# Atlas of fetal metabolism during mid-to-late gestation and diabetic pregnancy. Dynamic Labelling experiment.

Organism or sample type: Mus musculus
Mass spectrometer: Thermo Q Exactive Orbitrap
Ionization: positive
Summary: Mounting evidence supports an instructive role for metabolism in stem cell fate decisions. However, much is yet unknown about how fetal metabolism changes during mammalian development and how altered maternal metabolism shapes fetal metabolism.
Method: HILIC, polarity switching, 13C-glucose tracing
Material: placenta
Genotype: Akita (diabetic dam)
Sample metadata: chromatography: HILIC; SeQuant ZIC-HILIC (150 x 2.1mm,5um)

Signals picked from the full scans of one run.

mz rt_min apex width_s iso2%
250.0372 11.27 9.7e3 21 -
140.0369 11.27 5.4e3 31 -
115.1229 11.27 4.3e3 109 -
444.2684 11.27 3.6e3 21 -
209.1532 11.27 2.2e3 51 -
279.6851 11.32 1.2e4 24 -
213.1199 11.32 8.4e3 17 -
70.0657 11.32 6.4e3 27 -
122.0267 11.32 5.9e3 31 -
163.1073 11.32 4.2e3 24 -
152.0561 11.32 2.5e3 24 -
112.1190 11.32 2.4e3 24 -
96.0639 11.32 2.0e3 34 -
405.0078 11.38 3.1e4 14 -
499.0779 11.38 1.6e4 14 -
603.0214 11.38 1.5e4 14 -
155.0786 11.38 1.5e4 27 -
598.0657 11.38 1.3e4 14 -
177.0605 11.38 9.4e3 24 -
184.8883 11.38 8.1e3 45 -
646.9845 11.38 5.9e3 14 -
217.0529 11.38 3.8e3 20 -
452.3193 11.38 2.4e3 48 -
159.0760 11.38 2.1e3 41 -
523.9959 11.44 4.4e4 17 -
545.9777 11.44 1.2e4 17 -
116.1069 11.44 1.0e4 30 -
224.8804 11.44 4.2e3 88 -
97.0762 11.44 3.6e3 78 -
371.0220 11.44 2.5e3 37 -
239.1128 11.49 6.6e3 20 -
306.9057 11.49 2.6e3 44 -
341.0019 11.55 5.0e4 17 -
362.9837 11.55 2.0e4 17 -
244.9318 11.55 1.2e4 133 -
384.9655 11.55 1.1e4 17 -
112.1083 11.55 1.1e4 68 -
145.1331 11.55 5.6e3 24 -
184.9193 11.55 4.6e3 168 -
426.8390 11.55 2.8e3 102 -
265.9173 11.55 2.7e3 82 -
198.9429 11.55 2.7e3 89 -
170.0807 11.55 2.3e3 27 -
131.1176 11.61 4.0e4 13 -
266.9135 11.61 9.5e3 133 -
362.0216 11.61 5.4e3 113 -
324.8977 11.61 3.3e3 123 -
318.8988 11.61 3.1e3 71 -
322.8654 11.61 3.0e3 20 -
85.0764 11.61 2.8e3 34 -
227.1998 11.61 2.8e3 27 -
85.0651 11.61 2.4e3 96 -
234.9169 11.66 4.7e4 123 -
340.8807 11.66 1.4e4 113 -
350.2270 11.66 1.1e4 24 -
266.8959 11.66 7.6e3 109 -
380.8729 11.66 5.8e3 78 -
138.0546 11.66 5.5e3 132 -
208.9382 11.66 3.3e3 68 -
113.0961 11.66 2.5e3 51 -
179.1061 11.66 2.0e3 34 -
274.9092 11.72 3.0e4 116 -
175.1437 11.72 1.1e4 17 -
250.8908 11.72 9.7e3 171 -
290.8830 11.72 6.6e3 120 -
300.8837 11.72 5.1e3 123 -
213.1840 11.72 3.0e3 138 -
187.0960 11.72 3.0e3 68 -
256.9827 11.72 2.8e3 20 -
128.0816 11.72 2.4e3 41 -
131.1176 11.78 7.7e4 17 -
144.9270 11.78 6.3e4 178 -
168.9456 11.78 3.0e4 126 -
190.1564 11.78 1.1e4 17 -
344.8907 11.78 7.3e3 120 -
202.9331 11.78 6.7e3 123 -
404.8569 11.78 4.6e3 126 -
326.8798 11.78 3.9e3 120 -
204.9220 11.78 3.8e3 113 -
304.8802 11.78 2.9e3 55 -
206.0663 11.78 2.7e3 119 -
362.8962 11.78 2.5e3 27 -
138.0658 11.78 2.3e3 48 -
253.1787 11.78 2.2e3 65 -
144.1379 11.83 1.0e4 27 -
357.9878 11.83 4.2e3 102 -
356.8542 11.83 3.1e3 99 -
225.1840 11.83 2.2e3 34 -
112.1087 11.89 9.8e3 34 -
113.1091 11.89 5.4e3 211 -
212.0771 11.89 5.1e3 44 -
256.0579 11.89 3.3e3 116 -
212.1637 11.89 3.0e3 119 -
166.0858 11.89 2.7e3 47 -
158.0960 11.89 2.6e3 51 -
200.1276 11.89 2.5e3 20 -
294.2052 11.89 2.4e3 64 -
88.1124 11.94 2.3e4 27 -
280.2625 11.94 9.9e3 17 -
332.8673 11.94 4.5e3 109 -
126.0547 11.94 4.0e3 41 -
446.8415 11.94 3.2e3 71 -
398.8382 11.94 2.3e3 30 -
212.0597 11.94 2.2e3 20 -
405.1978 12.00 1.9e4 260 -
132.0765 12.06 4.2e4 17 -
112.1082 12.06 1.1e4 172 -
203.0520 12.06 1.1e4 20 -
366.8723 12.06 5.1e3 116 -
224.1271 12.06 3.0e3 51 -
509.1930 12.12 6.1e3 21 -
243.9355 12.12 3.7e3 126 -
709.9306 12.12 3.6e3 31 -
78.9561 12.12 3.3e3 68 -
249.1841 12.12 2.5e3 58 -
487.2114 12.17 2.3e4 21 -
347.1410 12.17 2.1e4 24 -
72.0812 12.17 5.5e3 363 -
317.9956 12.17 3.7e3 120 -
303.9019 12.17 3.6e3 126 -
236.0803 12.17 2.3e3 30 -
131.0812 12.17 2.3e3 24 -
302.9158 12.17 2.0e3 24 -
325.1592 12.23 6.6e4 24 -
144.1015 12.23 6.5e4 27 -
369.1228 12.23 7.2e3 21 -
253.1787 12.23 2.2e3 21 -
183.1099 12.28 2.1e4 17 -
372.2146 12.28 1.8e4 21 -
205.0918 12.28 1.5e4 21 -
98.0966 12.28 1.3e4 31 -
143.1176 12.28 6.3e3 31 -
245.0838 12.28 5.2e3 17 -
133.1009 12.28 3.8e3 164 -
212.1140 12.28 3.0e3 78 -
391.1044 12.28 2.9e3 13 -
170.0807 12.28 2.5e3 20 -
139.0862 12.28 2.3e3 24 -
116.1069 12.34 1.3e4 24 -
278.9020 12.34 7.5e3 89 -
162.1252 12.34 5.9e3 17 -
422.8651 12.34 4.8e3 123 -
212.0778 12.34 4.2e3 27 -
375.9013 12.34 3.9e3 82 -
292.8750 12.34 3.8e3 48 -
381.8783 12.34 3.1e3 27 -
140.9587 12.40 6.7e3 129 -
218.9357 12.40 5.8e3 123 -
146.9251 12.40 5.3e3 168 -
300.9273 12.40 4.6e3 82 -
240.9175 12.40 4.5e3 120 -
73.0653 12.40 2.4e3 51 -
151.0749 12.40 2.2e3 34 -
304.8982 12.45 1.3e4 129 -
378.8729 12.45 3.8e3 109 -
360.8628 12.45 3.5e3 102 -
80.9482 12.45 2.8e3 28 -
292.0344 12.45 2.8e3 31 -
117.1022 12.52 1.8e4 31 -
137.0648 12.52 2.4e3 48 -
103.0867 12.57 8.6e3 31 -
316.1869 12.57 5.2e3 78 -
400.8849 12.57 4.8e3 130 -
317.9411 12.57 3.0e3 71 -
366.0393 12.63 5.6e4 14 -
304.0650 12.63 5.1e4 14 -
664.7828 12.63 3.5e4 31 -
86.0604 12.63 3.2e4 44 -
388.0210 12.63 3.1e4 14 -
286.0546 12.63 2.0e4 14 -
410.0031 12.63 1.5e4 14 -
431.9848 12.63 8.8e3 14 -
396.9146 12.63 6.0e3 133 -
444.8471 12.63 2.8e3 72 -
154.1222 12.63 2.3e3 75 -
215.0760 12.69 5.4e3 427 -
256.9326 12.69 3.0e3 45 -
293.9331 12.69 2.9e3 31 -
97.0399 12.69 2.8e3 55 -
129.1271 12.69 2.6e3 34 -
364.8643 12.69 2.5e3 45 -
143.0699 12.69 2.3e3 38 -
206.1514 12.74 3.5e4 24 -
132.0764 12.74 2.0e4 30 -
153.1018 12.74 2.8e3 41 -
388.2523 12.74 2.7e3 55 -
112.0870 12.86 7.1e4 23 -
95.0606 12.86 4.0e4 656 -
112.0756 12.86 1.7e4 17 -
202.6464 12.86 5.7e3 20 -
171.1001 12.86 4.2e3 58 -
227.2000 12.86 3.7e3 57 -
99.0442 12.86 3.6e3 201 -
209.1533 12.86 3.4e3 95 -
147.1058 12.91 3.8e4 16 -
130.0899 12.91 1.7e4 20 -
423.1809 12.91 9.9e3 13 -
212.1110 12.91 8.0e3 61 -
424.1444 12.91 6.6e3 20 -
147.1009 12.91 5.1e3 17 -
280.0955 12.91 4.5e3 461 -
232.0397 12.91 3.9e3 58 -
110.1046 12.91 3.3e3 61 -
202.1067 12.91 3.0e3 20 -
105.0700 12.91 3.0e3 75 -
96.0446 12.91 2.8e3 61 -
527.2496 12.96 5.6e4 13 -
185.0681 12.96 4.3e4 17 -
399.1549 12.96 3.9e4 17 -
207.0500 12.96 3.4e4 20 -
184.0897 12.96 3.4e4 23 -
101.1075 12.96 3.0e4 20 -
402.1630 12.96 2.8e4 20 -
112.0757 12.96 2.7e4 17 -
85.0845 12.96 2.2e4 23 -
311.0340 12.96 2.1e4 20 -
465.1266 12.96 2.0e4 23 -
315.1990 12.96 1.6e4 17 -
385.0269 12.96 1.6e4 23 -
502.9962 12.96 1.5e4 23 -
212.1081 12.96 1.4e4 33 -
567.2417 12.96 1.1e4 13 -
152.0676 12.96 1.0e4 23 -
252.0477 12.96 9.9e3 64 -
189.0808 12.96 9.6e3 17 -
289.0521 12.96 9.6e3 20 -
479.1214 12.96 9.5e3 17 -
247.0422 12.96 9.1e3 26 -
307.0500 12.96 8.1e3 17 -
273.0675 12.96 8.0e3 23 -
375.1360 12.96 7.8e3 13 -
333.0160 12.96 7.4e3 30 -
553.1131 12.96 7.1e3 17 -
111.0917 12.96 7.1e3 30 -
469.0129 12.96 6.5e3 13 -
389.0110 12.96 6.4e3 17 -
337.1805 12.96 6.3e3 13 -
285.0681 12.96 6.3e3 20 -
85.0651 12.96 6.3e3 16 -
620.9647 12.96 6.3e3 17 -
633.2124 12.96 6.2e3 13 -
229.0733 12.96 5.9e3 17 -
481.0139 12.96 5.7e3 26 -
212.1271 12.96 5.4e3 64 -
225.0894 12.96 5.3e3 20 -
313.0135 12.96 5.3e3 20 -
425.0188 12.96 4.9e3 26 -
170.0914 12.96 4.6e3 23 -
173.1087 12.96 4.4e3 13 -
215.1018 12.96 3.9e3 95 -
452.3199 12.96 2.8e3 40 -
148.1095 13.02 4.7e4 20 -
147.1068 13.02 3.5e4 23 -
297.0398 13.02 3.0e4 30 -
130.0809 13.02 2.0e4 23 -
214.6462 13.02 1.8e4 20 -
212.0807 13.02 1.4e4 63 -
363.0453 13.02 1.3e4 26 -
131.0830 13.02 1.3e4 20 -
505.1181 13.02 7.7e3 20 -
571.0895 13.02 7.4e3 13 -
207.0915 13.02 6.9e3 20 -
445.1630 13.02 6.7e3 50 -
236.0804 13.02 5.0e3 57 -
212.0743 13.02 4.7e3 81 -
354.9980 13.02 4.2e3 33 -
183.1375 13.02 4.0e3 84 -
353.0059 13.02 3.9e3 23 -
118.0684 13.02 3.9e3 366 -
129.0908 13.02 3.6e3 149 -
445.1178 13.02 3.6e3 27 -
225.1226 13.02 3.3e3 112 -
279.0998 13.02 3.3e3 27 -
294.2053 13.02 2.5e3 27 -
337.0320 13.08 2.2e4 37 -
130.0787 13.08 7.6e3 17 -
195.1374 13.08 3.7e3 128 -
101.0792 13.08 3.1e3 198 -
193.0015 13.08 2.5e3 58 -
128.0704 13.13 2.9e4 56 -
403.0035 13.13 1.2e4 40 -
99.0919 13.13 4.6e3 30 -
72.0449 13.13 3.3e3 53 -
406.2205 13.13 3.1e3 58 -
332.1840 13.13 2.9e3 153 -
388.2525 13.13 2.7e3 13 -
112.1087 13.19 7.8e3 20 -
442.9957 13.19 3.7e3 40 -
228.1225 13.19 3.7e3 43 -
335.1563 13.24 3.8e3 17 -
406.2011 13.24 3.0e3 20 -
202.0679 13.30 4.2e3 23 -
316.1870 13.30 3.2e3 27 -
369.2481 13.35 1.1e4 27 -
185.1279 13.35 1.0e4 33 -
296.0504 13.35 7.5e3 343 -
344.8907 13.35 6.6e3 180 -
112.1175 13.35 3.0e3 17 -
179.1279 13.41 3.7e4 23 -
357.2483 13.41 3.0e4 30 -
252.0241 13.41 9.0e3 210 -
174.1235 13.41 8.5e3 20 -
709.7872 13.41 4.0e3 17 -
266.8957 13.41 3.7e3 67 -
213.6384 13.41 3.6e3 17 -
175.1090 13.47 5.4e4 23 -
234.9168 13.47 4.2e4 183 -
175.1067 13.47 2.4e4 23 -
186.9113 13.47 1.8e4 150 -
304.8982 13.47 1.3e4 293 -
146.9251 13.47 5.9e3 143 -
202.9329 13.47 4.9e3 197 -
156.1379 13.47 4.9e3 763 -
180.9636 13.47 3.6e3 43 -
191.1636 13.47 3.2e3 43 -
153.0654 13.47 3.1e3 30 -
130.0318 13.47 2.6e3 47 -
175.1252 13.52 5.2e4 27 -
114.1024 13.52 1.3e4 30 -
380.8723 13.52 4.8e3 53 -
131.1288 13.52 4.7e3 20 -
129.9566 13.52 4.7e3 50 -
73.0643 13.52 4.0e3 37 -
243.9356 13.52 3.4e3 220 -
194.1364 13.52 2.7e3 20 -
112.0869 13.58 6.2e4 44 -
219.0819 13.58 6.2e4 20 -
386.2051 13.58 5.2e4 20 -
157.1080 13.58 2.7e4 27 -
219.1080 13.58 2.1e4 20 -
179.0895 13.58 1.9e4 20 -
70.0650 13.58 1.7e4 23 -
241.0637 13.58 8.2e3 16 -
325.0456 13.58 7.2e3 16 -
259.0745 13.58 7.1e3 20 -
213.0741 13.58 6.5e3 23 -
404.8570 13.58 6.2e3 173 -
326.8800 13.58 6.0e3 47 -
283.1738 13.58 5.3e3 807 -
184.9193 13.58 5.3e3 170 -
80.0249 13.58 5.2e3 776 -
235.0561 13.58 5.0e3 16 -
180.0735 13.58 4.9e3 16 -
240.9174 13.58 4.7e3 207 -
124.1119 13.58 4.5e3 575 -
206.0887 13.58 4.2e3 60 -
344.2264 13.58 4.1e3 362 -
278.9142 13.58 4.0e3 33 -
426.8386 13.58 3.3e3 23 -
126.0660 13.58 3.3e3 20 -
242.8774 13.58 3.1e3 27 -
246.9209 13.58 3.0e3 30 -
346.8798 13.58 2.8e3 33 -
155.0810 13.58 2.7e3 27 -
155.1175 13.58 2.5e3 33 -
274.9091 13.63 2.4e4 167 -
175.1310 13.63 1.5e4 27 -
340.8806 13.63 1.2e4 140 -
253.0952 13.63 8.4e3 30 -
140.9586 13.63 6.2e3 220 -
710.2170 13.63 5.0e3 23 -
70.0640 13.63 3.9e3 30 -
182.0841 13.63 3.8e3 40 -
171.1008 13.63 3.7e3 167 -
271.2254 13.63 2.8e3 43 -
250.8908 13.69 8.6e3 153 -
322.9090 13.69 7.4e3 203 -
290.8828 13.69 7.0e3 77 -
300.8838 13.69 6.2e3 197 -
264.8881 13.69 4.9e3 130 -
105.1040 13.74 4.9e4 16 -
226.9035 13.74 1.0e4 113 -
256.0579 13.74 4.8e3 260 -
537.1638 13.74 4.3e3 53 -
292.8749 13.74 4.2e3 43 -
104.1128 13.80 1.5e4 30 -
104.1007 13.80 1.5e4 17 -
536.1625 13.80 6.7e3 54 -
148.1157 13.80 4.3e3 73 -
238.1791 13.80 4.1e3 453 -
292.0343 13.80 3.9e3 40 -
97.0763 13.80 3.5e3 40 -
83.0859 13.80 3.2e3 36 -
322.8652 13.80 3.0e3 53 -
104.1117 13.85 4.0e4 24 -
104.1138 13.85 1.4e4 17 -
396.9146 13.85 7.3e3 273 -
317.9956 13.85 5.0e3 157 -
212.0754 13.85 4.9e3 100 -
126.0547 13.85 4.4e3 101 -
73.0653 13.85 3.7e3 30 -
128.0816 13.85 3.6e3 190 -
158.0956 13.85 3.6e3 37 -
502.8026 13.85 3.0e3 27 -
438.8826 13.85 2.5e3 27 -
104.1180 13.91 8.9e3 17 -
366.8719 13.91 6.1e3 137 -
151.6251 13.91 5.8e3 27 -
362.0215 13.91 5.2e3 143 -
303.9018 13.91 5.1e3 93 -
